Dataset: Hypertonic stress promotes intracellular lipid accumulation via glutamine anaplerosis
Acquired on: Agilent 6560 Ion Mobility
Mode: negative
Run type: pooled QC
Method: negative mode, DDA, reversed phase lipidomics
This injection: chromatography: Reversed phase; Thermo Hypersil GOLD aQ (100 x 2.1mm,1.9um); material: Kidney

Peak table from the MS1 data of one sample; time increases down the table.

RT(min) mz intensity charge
18.89 1459.0435 3.7e3 -
18.89 1137.0767 3.4e3 -
18.89 833.0446 3.3e3 -
18.89 951.0598 3.3e3 -
18.91 547.0243 5.0e3 -
18.91 661.0359 4.6e3 -
18.91 387.0170 4.5e3 -
18.91 276.9947 4.1e3 -
18.91 507.0168 4.0e3 -
18.91 246.9996 4.0e3 -
18.91 615.0367 3.9e3 -
18.91 353.0083 3.8e3 -
18.91 359.0049 3.8e3 -
18.91 385.0051 3.7e3 -
18.91 335.0065 3.7e3 -
18.91 1451.9922 3.5e3 1
18.92 495.0226 4.2e3 -
18.92 693.0376 4.1e3 -
18.92 747.0429 4.1e3 -
18.92 599.0291 4.0e3 -
18.92 631.0306 4.0e3 -
18.92 343.0041 3.9e3 -
18.92 313.0057 3.9e3 -
18.92 427.0180 3.6e3 -
18.92 581.0217 3.5e3 -
18.94 389.0077 4.6e3 -
18.94 773.0439 4.5e3 -
18.94 453.0149 4.2e3 -
18.94 703.0337 4.1e3 -
18.94 515.0221 4.0e3 -
18.94 789.0464 4.0e3 -
18.94 509.0219 4.0e3 -
18.94 655.0397 3.9e3 -
18.94 413.0065 3.8e3 -
18.94 645.0328 3.8e3 -
18.94 537.0248 3.6e3 -
18.94 587.0319 3.5e3 -
18.94 264.9915 3.3e3 -
18.95 433.0126 6.2e3 -
18.95 417.0120 4.8e3 -
18.95 467.0159 4.8e3 -
18.95 481.0151 4.5e3 -
18.95 365.0110 4.2e3 -
18.95 407.0115 3.8e3 -
18.95 653.0345 3.6e3 -
18.95 419.0124 3.5e3 -
18.97 533.0228 4.5e3 -
18.97 375.0049 4.0e3 -
18.97 553.0257 3.7e3 -
18.97 499.0241 3.5e3 -
18.97 393.0108 3.5e3 -
18.97 789.0533 3.4e3 -
18.98 597.0275 4.4e3 -
18.98 381.0052 4.4e3 -
18.98 367.0059 4.2e3 -
18.98 485.0189 4.2e3 -
18.98 551.0267 4.0e3 -
18.98 244.9851 3.9e3 -
18.98 541.0289 3.6e3 -
18.98 871.0527 3.6e3 -
18.98 244.9994 3.5e3 -
18.98 669.0397 3.5e3 -
18.99 437.0181 5.0e3 -
18.99 573.0288 4.0e3 -
18.99 317.0033 4.0e3 -
18.99 254.9879 3.5e3 -
18.99 863.0544 3.4e3 -
19.00 429.0150 4.6e3 -
19.00 269.0027 4.3e3 -
19.00 665.0363 4.2e3 -
19.00 501.0249 3.9e3 -
19.00 587.0232 3.7e3 -
19.00 617.0346 3.5e3 -
19.02 204.9906 5.2e3 -
19.02 753.0449 3.9e3 -
19.02 296.9961 3.9e3 -
19.02 803.0483 3.7e3 -
19.02 250.9963 3.7e3 -
19.02 263.0033 3.4e3 -
19.02 294.9989 3.4e3 -
19.02 603.0339 3.4e3 -
19.03 675.0373 4.4e3 -
19.03 264.9944 4.2e3 -
19.03 231.0040 4.0e3 -
19.03 555.0154 3.9e3 -
19.03 1194.9228 3.7e3 -
19.03 553.0213 3.6e3 -
19.05 455.0155 5.1e3 -
19.05 359.0018 4.9e3 -
19.05 633.0333 4.7e3 -
19.05 409.0051 4.2e3 -
19.05 715.0376 4.2e3 -
19.05 579.0315 4.0e3 -
19.05 557.0285 3.9e3 -
19.05 589.0290 3.7e3 -
19.05 241.0078 3.7e3 -
19.05 591.0289 3.6e3 -
19.05 367.0129 3.4e3 -
19.06 345.0082 4.9e3 -
19.06 355.0116 4.8e3 -
19.06 361.0090 4.5e3 -
19.06 607.0336 4.0e3 -
19.06 413.0144 3.9e3 -
19.06 315.0061 3.9e3 -
19.06 441.0125 3.8e3 -
19.08 629.0325 4.5e3 -
19.08 286.9945 4.3e3 -
19.08 353.0064 4.2e3 -
19.08 489.0174 4.0e3 -
19.08 787.0457 3.9e3 -
19.08 603.0292 3.9e3 -
19.08 409.0132 3.8e3 -
19.08 717.0412 3.7e3 -
19.08 244.9963 3.6e3 -
19.08 637.0293 3.4e3 -
19.08 917.0613 3.3e3 -
19.10 541.0241 4.0e3 -
19.10 507.0186 3.9e3 -
19.10 387.0101 3.8e3 -
19.10 907.0591 3.6e3 -
19.10 443.0109 3.6e3 -
19.10 302.9981 3.4e3 -
19.11 561.0287 4.5e3 -
19.11 639.0388 4.3e3 -
19.11 491.0183 4.0e3 -
19.11 457.0149 3.6e3 -
19.11 1407.0092 3.5e3 -
19.11 593.0265 3.5e3 -
19.13 385.0119 4.5e3 -
19.13 267.0047 4.4e3 -
19.13 513.0161 4.2e3 -
19.13 515.0136 4.1e3 -
19.13 535.0288 3.6e3 -
19.15 371.0119 4.4e3 -
19.15 571.0281 3.9e3 -
19.16 771.0447 4.3e3 -
19.16 767.0444 4.0e3 -
19.16 326.9977 3.8e3 -
19.16 815.0489 3.7e3 -
19.16 337.0270 3.5e3 -
19.16 897.0591 3.4e3 -
19.16 953.0608 3.3e3 -
19.16 649.0273 3.3e3 -
19.16 262.9935 3.3e3 -
19.18 527.0234 4.5e3 -
19.18 445.0150 4.4e3 -
19.18 685.0405 4.4e3 -
19.18 551.0219 4.0e3 -
19.18 1144.9271 4.0e3 -
19.18 645.0311 4.0e3 -
19.18 419.0173 3.9e3 -
19.18 823.0484 3.9e3 -
19.18 385.0074 3.8e3 -
19.18 557.0289 3.6e3 -
19.18 711.0433 3.5e3 -
19.18 180.9903 3.4e3 -
19.18 457.0203 3.3e3 -
19.19 333.0113 4.2e3 -
19.19 242.9897 4.1e3 -
19.19 463.0181 4.1e3 -
19.19 567.0255 4.0e3 -
19.19 779.0419 3.9e3 -
19.19 365.0146 3.8e3 -
19.19 324.9979 3.7e3 -
19.19 851.0542 3.7e3 -
19.19 313.0079 3.6e3 -
19.19 443.0193 3.4e3 -
19.19 1003.0621 3.4e3 -
19.21 423.0107 5.3e3 -
19.21 403.0109 4.3e3 -
19.21 439.0157 4.1e3 -
19.21 647.0349 3.9e3 -
19.21 671.0295 3.8e3 -
19.21 255.0055 3.8e3 -
19.21 555.0272 3.6e3 -
19.21 477.0247 3.6e3 -
19.22 559.0256 4.4e3 -
19.22 389.0151 4.2e3 -
19.22 327.0040 3.9e3 -
19.22 809.0470 3.8e3 -
19.22 459.0179 3.8e3 -
19.22 304.9973 3.6e3 -
19.22 933.0571 3.4e3 -
19.24 357.0025 5.0e3 -
19.24 383.0101 4.7e3 -
19.24 659.0353 4.3e3 -
19.24 381.0084 4.2e3 -
19.24 1174.0366 4.1e3 1
19.24 273.0122 3.9e3 -
19.24 531.0259 3.6e3 -
19.24 553.0248 3.6e3 -
19.25 301.0066 5.1e3 -
19.25 371.0069 4.0e3 -
19.25 715.0391 3.9e3 -
19.25 283.0027 3.8e3 -
19.25 264.9912 3.5e3 -
19.25 731.0341 3.3e3 -
19.27 276.9939 5.1e3 -
19.27 298.9985 4.8e3 -
19.27 517.0223 4.1e3 -
19.27 760.5132 3.7e3 -
19.27 343.0082 3.7e3 -
19.27 867.0546 3.5e3 -
19.27 230.9877 3.5e3 -
19.27 831.0551 3.5e3 -
19.27 621.0253 3.5e3 -
19.29 365.0077 4.8e3 -
19.29 497.0220 4.7e3 -
19.29 274.9979 4.1e3 -
19.29 639.0326 3.9e3 -
19.29 971.0509 3.3e3 -
19.29 947.0577 3.3e3 -
19.30 433.0119 4.8e3 -
19.30 765.0446 3.7e3 -
19.30 919.0592 3.7e3 -
19.30 609.0357 3.6e3 -
19.30 667.0298 3.5e3 -
19.30 881.0555 3.3e3 -
19.30 937.0574 3.3e3 -
19.31 254.9924 4.2e3 -
19.31 431.0106 4.2e3 -
19.31 315.0052 3.7e3 -
19.31 925.0599 3.3e3 -
19.31 361.0083 3.3e3 -
19.33 401.0053 5.3e3 -
19.33 331.0024 5.1e3 -
19.33 661.0354 4.7e3 -
19.33 499.0196 4.6e3 -
19.33 351.0110 4.5e3 -
19.33 547.0179 4.2e3 -
19.33 419.0150 3.8e3 -
19.33 843.0516 3.8e3 -
19.33 903.0580 3.4e3 -
19.35 280.9998 4.8e3 -
19.35 927.0598 4.2e3 -
19.35 471.0171 4.1e3 -
19.35 541.0189 3.8e3 -
19.35 297.0025 3.8e3 -
19.35 861.0539 3.7e3 -
19.35 759.0432 3.7e3 -
19.35 321.0109 3.6e3 -
19.35 741.0358 3.5e3 -
19.36 579.0263 4.5e3 -
19.36 435.0121 4.4e3 -
19.36 481.0185 4.4e3 -
19.36 276.9963 4.3e3 -
19.36 335.0095 4.1e3 -
19.36 411.0145 3.8e3 -
19.36 523.0266 3.8e3 -
19.36 831.0467 3.3e3 -
19.36 409.0156 3.3e3 -
19.38 236.9968 5.2e3 -
19.38 515.0216 4.9e3 -
19.38 483.0206 4.4e3 -
19.38 387.0142 4.2e3 -
19.38 399.0130 4.1e3 -
19.38 489.0168 4.0e3 -
19.38 313.0029 3.9e3 -
19.38 785.0483 3.9e3 -
19.38 655.0348 3.9e3 -
19.38 353.0100 3.8e3 -
19.38 669.0331 3.7e3 -
19.40 383.0156 4.9e3 -
19.40 349.0022 4.4e3 -
19.40 401.0109 4.3e3 -
19.40 735.0382 3.8e3 -
19.40 453.0110 3.4e3 -
19.41 385.0136 4.6e3 -
19.41 679.0353 3.9e3 -
19.41 611.0258 3.7e3 -
19.41 303.0053 3.7e3 -
19.41 857.0535 3.6e3 -
19.41 296.9963 3.3e3 -
19.43 391.0054 5.5e3 -
19.43 465.0199 4.8e3 -
19.43 531.0220 4.2e3 -
19.43 329.0024 4.2e3 -
19.43 639.0300 4.2e3 -
19.43 713.0385 4.1e3 -
19.43 509.0188 4.0e3 -
19.43 817.0497 4.0e3 -
19.43 305.0056 3.9e3 -
19.43 425.0126 3.8e3 -
19.43 621.0340 3.8e3 -
19.43 623.0337 3.7e3 -
19.43 667.0408 3.5e3 -
19.43 209.0034 3.3e3 -
19.43 929.0568 3.3e3 -
19.44 226.9958 5.6e3 -
19.44 743.0392 3.8e3 -
19.44 573.0210 3.8e3 -
19.46 469.0217 5.0e3 -
19.46 513.0221 4.3e3 -
19.46 533.0260 3.8e3 -
19.46 359.0065 3.8e3 -
19.46 603.0369 3.3e3 -
19.47 467.0103 4.0e3 -
19.47 877.0525 3.8e3 -
19.47 345.0079 3.8e3 -
19.49 463.0168 4.4e3 -
19.49 479.0256 4.0e3 -
19.49 449.0197 3.9e3 -
19.49 379.0071 3.7e3 -
19.49 611.0391 3.3e3 -
19.50 192.9904 4.5e3 -
19.50 413.0062 4.2e3 -
19.50 755.0437 3.9e3 -
19.50 397.0132 3.8e3 -
19.50 545.0223 3.8e3 -
19.50 711.0360 3.8e3 -
19.50 365.0133 3.6e3 -
19.50 913.0604 3.3e3 -
19.50 337.0113 3.3e3 -
19.52 685.0359 3.8e3 -
19.52 833.0525 3.7e3 -
19.52 669.0382 3.7e3 -
19.52 803.0495 3.6e3 -
19.52 343.0011 3.6e3 -
19.52 279.0042 3.6e3 -
19.52 313.0081 3.5e3 -
19.52 781.0411 3.3e3 -
19.54 497.0228 4.5e3 -
19.54 333.0069 4.5e3 -
19.54 284.9995 4.2e3 -
19.54 641.0333 4.0e3 -
19.54 583.0337 3.9e3 -
19.54 741.0424 3.8e3 -
19.54 749.0460 3.5e3 -
19.54 699.0392 3.4e3 -
19.55 333.0112 4.5e3 -
19.55 216.9911 4.3e3 -
19.55 377.0117 4.0e3 -
19.55 705.0412 3.9e3 -
19.55 228.9909 3.4e3 -
19.55 787.0489 3.3e3 -
19.55 999.0623 3.3e3 -
19.57 575.0282 4.6e3 -
19.57 385.0106 4.0e3 -
19.57 503.0192 4.0e3 -
19.57 461.0194 3.8e3 -
19.57 707.0389 3.8e3 -
19.57 759.0399 3.7e3 -
19.57 489.0228 3.6e3 -
19.57 409.0076 3.6e3 -
19.57 255.0036 3.5e3 -
19.57 573.0264 3.5e3 -
19.58 304.9976 4.4e3 -
19.58 289.0072 4.0e3 -
19.58 649.0329 3.6e3 -
19.58 687.0354 3.6e3 -
19.58 827.0431 3.3e3 -
19.60 445.0089 4.8e3 -
19.60 529.0281 4.5e3 -
19.60 421.0084 4.2e3 -
19.60 757.0427 3.9e3 -
19.60 785.0449 3.9e3 -
19.60 273.0117 3.7e3 -
19.60 347.0068 3.7e3 -
19.60 695.0416 3.4e3 -
19.61 301.0030 5.0e3 -
19.61 415.0152 4.8e3 -
19.61 615.0322 4.5e3 -
19.61 413.0126 4.5e3 -
19.61 331.0043 4.3e3 -
19.61 297.0004 3.9e3 -
19.61 915.0605 3.5e3 -
19.61 777.0477 3.5e3 -
19.61 295.0034 3.4e3 -
19.63 355.0146 5.4e3 -
19.63 579.0203 3.9e3 -
19.63 569.0331 3.8e3 -
19.63 683.0385 3.8e3 -
19.63 243.0041 3.6e3 -
19.63 407.0155 3.4e3 -
19.63 327.0012 3.4e3 -
19.65 325.0007 4.5e3 -
19.65 283.0013 4.4e3 -
19.65 268.9989 4.4e3 -
19.65 605.0322 4.1e3 -
19.65 589.0263 4.1e3 -
19.65 375.0067 3.8e3 -
19.65 337.0279 3.8e3 -
19.65 763.0445 3.7e3 -
19.65 419.0086 3.7e3 -
19.65 733.0492 3.5e3 -
19.66 643.0359 4.3e3 -
19.66 561.0276 4.2e3 -
19.66 635.0331 4.1e3 -
19.66 367.0082 3.9e3 -
19.66 224.9975 3.9e3 -
19.66 242.9874 3.9e3 -
19.66 731.0416 3.8e3 -
19.66 845.0532 3.7e3 -
19.66 741.0460 3.7e3 -
19.66 212.9964 3.6e3 -
19.66 677.0289 3.6e3 -
19.66 603.0285 3.3e3 -
19.68 383.0141 4.4e3 -
19.68 371.0109 4.1e3 -
19.68 246.9996 3.8e3 -
